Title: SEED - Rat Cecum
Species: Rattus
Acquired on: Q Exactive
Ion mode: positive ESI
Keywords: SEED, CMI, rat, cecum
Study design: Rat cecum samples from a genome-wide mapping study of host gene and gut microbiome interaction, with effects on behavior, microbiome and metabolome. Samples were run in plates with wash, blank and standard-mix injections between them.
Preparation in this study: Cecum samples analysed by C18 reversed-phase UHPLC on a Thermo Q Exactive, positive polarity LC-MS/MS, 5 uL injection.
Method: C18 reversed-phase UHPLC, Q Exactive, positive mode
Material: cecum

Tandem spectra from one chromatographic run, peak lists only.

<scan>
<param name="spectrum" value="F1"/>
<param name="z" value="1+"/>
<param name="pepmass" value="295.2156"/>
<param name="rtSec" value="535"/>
<peak_mz>295.2166 231.8990 87.9771 208.8835 257.8855 182.9744 179.1748 132.1116 58.0869</peak_mz>
<RelativeIntensity>9999 3593 2418 823 620 613 529 521 446</RelativeIntensity>
</scan>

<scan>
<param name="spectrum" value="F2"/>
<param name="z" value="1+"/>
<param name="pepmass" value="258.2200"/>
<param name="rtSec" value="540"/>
<peak_mz>189.8309 94.0648 119.1502 113.9045 51.0783 63.0605</peak_mz>
<RelativeIntensity>9999 9679 9515 8513 8392 6961</RelativeIntensity>
</scan>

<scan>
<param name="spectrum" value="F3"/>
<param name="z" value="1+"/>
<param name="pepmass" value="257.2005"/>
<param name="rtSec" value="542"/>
<peak_mz>257.2009 198.1277 87.9771 223.0901 251.9527 210.1624 111.0290 85.9063</peak_mz>
<RelativeIntensity>9999 526 439 222 217 202 201 179</RelativeIntensity>
</scan>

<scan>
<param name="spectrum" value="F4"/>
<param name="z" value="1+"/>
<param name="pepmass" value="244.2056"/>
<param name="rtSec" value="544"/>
<peak_mz>244.2078 135.9701 54.8907 78.0564 135.9452</peak_mz>
<RelativeIntensity>9999 589 494 492 489</RelativeIntensity>
</scan>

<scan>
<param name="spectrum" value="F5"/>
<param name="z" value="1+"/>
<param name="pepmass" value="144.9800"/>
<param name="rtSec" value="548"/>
<peak_mz>121.9660 62.9294 103.9554 144.9823 120.9651</peak_mz>
<RelativeIntensity>9999 1854 1274 428 317</RelativeIntensity>
</scan>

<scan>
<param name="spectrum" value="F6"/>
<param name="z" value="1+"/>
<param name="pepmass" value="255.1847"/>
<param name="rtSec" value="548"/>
<peak_mz>255.1853 231.8994 139.1758 96.0021</peak_mz>
<RelativeIntensity>9999 367 259 233</RelativeIntensity>
</scan>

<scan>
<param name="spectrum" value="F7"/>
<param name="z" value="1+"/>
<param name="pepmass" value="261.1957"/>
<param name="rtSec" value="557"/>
<peak_mz>261.1959 261.1306 261.2368 260.2363</peak_mz>
<RelativeIntensity>9999 4799 2588 1394</RelativeIntensity>
</scan>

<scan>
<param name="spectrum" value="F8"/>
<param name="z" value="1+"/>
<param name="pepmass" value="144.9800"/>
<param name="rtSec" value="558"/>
<peak_mz>121.9660 62.9294 103.9555 144.9821 120.9646</peak_mz>
<RelativeIntensity>9999 2013 1456 308 235</RelativeIntensity>
</scan>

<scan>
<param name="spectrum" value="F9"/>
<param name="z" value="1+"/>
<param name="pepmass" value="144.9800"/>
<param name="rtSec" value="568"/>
<peak_mz>121.9660 62.9294 103.9554 144.9819 120.9647</peak_mz>
<RelativeIntensity>9999 2112 1429 371 223</RelativeIntensity>
</scan>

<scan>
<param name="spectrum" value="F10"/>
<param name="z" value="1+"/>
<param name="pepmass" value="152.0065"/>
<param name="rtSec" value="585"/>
<peak_mz>88.0042 97.0095 115.9639 89.0019 133.9744 100.0139 111.0205 138.9798 105.1126 120.0251</peak_mz>
<RelativeIntensity>9999 3711 1352 1043 1005 810 758 704 622 574</RelativeIntensity>
</scan>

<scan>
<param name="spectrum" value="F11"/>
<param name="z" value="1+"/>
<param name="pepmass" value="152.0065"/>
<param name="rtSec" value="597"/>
<peak_mz>88.0042 97.0093 89.0019 115.9639 94.8693</peak_mz>
<RelativeIntensity>9999 2406 1451 1208 931</RelativeIntensity>
</scan>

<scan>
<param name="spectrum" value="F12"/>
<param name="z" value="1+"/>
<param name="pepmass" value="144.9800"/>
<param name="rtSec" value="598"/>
<peak_mz>121.9660 62.9293 103.9554 144.9819</peak_mz>
<RelativeIntensity>9999 2134 1512 203</RelativeIntensity>
</scan>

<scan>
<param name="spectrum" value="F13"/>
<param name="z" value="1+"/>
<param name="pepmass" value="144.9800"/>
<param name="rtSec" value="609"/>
<peak_mz>121.9660 62.9294 103.9554 144.9823</peak_mz>
<RelativeIntensity>9999 2048 1455 235</RelativeIntensity>
</scan>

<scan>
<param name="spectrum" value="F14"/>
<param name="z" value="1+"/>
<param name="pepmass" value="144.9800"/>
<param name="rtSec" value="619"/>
<peak_mz>121.9660 62.9294 103.9552 144.9823</peak_mz>
<RelativeIntensity>9999 1979 1208 257</RelativeIntensity>
</scan>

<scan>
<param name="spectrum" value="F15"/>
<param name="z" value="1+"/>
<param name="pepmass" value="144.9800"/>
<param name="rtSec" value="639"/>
<peak_mz>121.9660 62.9294 103.9553 144.9821</peak_mz>
<RelativeIntensity>9999 2032 1492 263</RelativeIntensity>
</scan>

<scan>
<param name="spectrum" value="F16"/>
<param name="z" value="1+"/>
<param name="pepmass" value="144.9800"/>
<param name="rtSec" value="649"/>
<peak_mz>121.9662 62.9294 103.9555 144.9821</peak_mz>
<RelativeIntensity>9999 1982 1177 237</RelativeIntensity>
</scan>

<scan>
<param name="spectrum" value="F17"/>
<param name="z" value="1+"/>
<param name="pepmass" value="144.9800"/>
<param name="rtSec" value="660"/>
<peak_mz>121.9660 62.9294 103.9555 144.9821</peak_mz>
<RelativeIntensity>9999 2145 1324 236</RelativeIntensity>
</scan>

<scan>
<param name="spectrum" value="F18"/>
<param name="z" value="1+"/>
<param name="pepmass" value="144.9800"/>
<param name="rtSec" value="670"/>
<peak_mz>121.9660 62.9294 103.9554 121.9330</peak_mz>
<RelativeIntensity>9999 1835 1366 215</RelativeIntensity>
</scan>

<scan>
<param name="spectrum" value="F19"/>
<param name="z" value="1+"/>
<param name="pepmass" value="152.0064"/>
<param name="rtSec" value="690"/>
<peak_mz>88.0040 97.0093 115.9637 110.0712 71.0872</peak_mz>
<RelativeIntensity>9999 2922 1816 1455 1103</RelativeIntensity>
</scan>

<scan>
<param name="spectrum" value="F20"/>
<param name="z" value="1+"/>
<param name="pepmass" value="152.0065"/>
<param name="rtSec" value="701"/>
<peak_mz>88.0042 97.0094 89.0018 115.9640 100.0141 133.9745 98.0072 128.8642 138.9798 61.0256 78.9991 112.0505 68.0496 60.8985</peak_mz>
<RelativeIntensity>9999 5537 2202 1799 1080 749 639 620 590 518 517 502 420 417</RelativeIntensity>
</scan>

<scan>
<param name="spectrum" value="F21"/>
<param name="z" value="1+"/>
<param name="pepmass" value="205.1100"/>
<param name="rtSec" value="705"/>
<peak_mz>113.9636 131.9742 205.1086 163.0979 164.0816 154.9902 162.1028 163.0862 164.0936 164.1185 72.9374 188.0816 177.1146 123.0550 121.0757 147.0917 187.0986 161.1078 136.0868 135.0918 177.0785 95.0606 122.0714 163.1231 94.0651</peak_mz>
<RelativeIntensity>9999 4167 3806 2876 1553 971 861 808 788 771 590 586 483 353 311 309 286 276 263 253 236 220 211 209 203</RelativeIntensity>
</scan>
